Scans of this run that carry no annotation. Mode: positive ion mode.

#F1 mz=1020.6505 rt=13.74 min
dominant [>60%]: 1003.4208, 976.5541, 1002.2354. major [25-60%]: 932.2687, 935.6156, 834.4874, 674.6792, 983.6013, 933.5616, 948.6960, 846.1449, 917.4863, 577.3860, 532.3597.

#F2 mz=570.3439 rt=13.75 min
dominant [>60%]: 184.0732. major [25-60%]: 185.0769. minor [5-25%]: 186.0775, 104.1070. trace [<5%]: 124.9995, 552.3346, 105.1102.

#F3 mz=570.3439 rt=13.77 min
dominant [>60%]: 552.3450, 183.9993. major [25-60%]: 551.3990. minor [5-25%]: 185.0102, 185.9869, 514.2595, 513.2522. trace [<5%]: 385.2226, 553.2798, 550.3841, 125.0538, 510.3055.

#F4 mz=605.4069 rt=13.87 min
dominant [>60%]: 587.4222, 265.1732. major [25-60%]: 267.1738, 247.2159. minor [5-25%]: 221.0414, 549.2101, 163.0276, 292.1495, 569.6606, 531.4814, 588.2607, 586.7800, 239.1473, 594.2664.

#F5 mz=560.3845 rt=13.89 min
dominant [>60%]: 487.3505. major [25-60%]: 543.5318, 542.3873, 515.4638, 528.5275. minor [5-25%]: 525.3315, 485.1808, 497.3236, 541.3823, 431.4535, 550.3395, 486.3427, 502.3452, 281.1718.

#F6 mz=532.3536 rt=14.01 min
dominant [>60%]: 376.1744, 432.2373. major [25-60%]: 375.1715, 488.3002. minor [5-25%]: 431.2340. trace [<5%]: 320.1117, 319.1115, 487.3000.

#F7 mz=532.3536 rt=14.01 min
dominant [>60%]: 488.2985. minor [5-25%]: 432.2167, 487.3997, 431.2192. trace [<5%]: 376.2150.

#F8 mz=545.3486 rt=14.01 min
dominant [>60%]: 184.0118, 526.4285. major [25-60%]: 527.3837. minor [5-25%]: 185.0392. trace [<5%]: 284.3020, 266.2556, 467.5059, 381.2545, 125.1381, 482.3362, 302.1771, 440.3363, 313.2168, 509.4292.

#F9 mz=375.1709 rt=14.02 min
dominant [>60%]: 263.0467, 319.1094. minor [5-25%]: 375.1718.

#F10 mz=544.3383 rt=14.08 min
dominant [>60%]: 184.1225, 526.4587. minor [5-25%]: 488.0818, 489.0280, 313.1735, 314.1414, 359.0759, 487.0665, 529.1158. trace [<5%]: 528.2137, 406.3245, 427.3853, 266.1842, 257.0611.

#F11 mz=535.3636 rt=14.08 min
dominant [>60%]: 377.1775, 378.1802. major [25-60%]: 376.1746. minor [5-25%]: 434.2433, 321.1158, 433.2408, 320.1119, 322.1183, 375.1701. trace [<5%]: 532.0198, 429.1978, 173.1475, 133.8727, 130.8874.

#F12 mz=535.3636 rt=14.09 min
dominant [>60%]: 490.3064. major [25-60%]: 489.3518. minor [5-25%]: 434.2444, 433.2508, 526.9164. trace [<5%]: 432.3235, 518.4099, 491.1833, 517.5201, 391.4335.

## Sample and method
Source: Mus musculus
Instrument: LTQ Orbitrap Velos
Treatment: West Nile virus E218A mutant
Extract: MPLEx chloroform/methanol, lipid phase
Material: brain cortex
Strain: C57BL/6J
Time: 6 days
Method: LC-MS/MS lipidomics, positive mode, C18 150 mm
Title: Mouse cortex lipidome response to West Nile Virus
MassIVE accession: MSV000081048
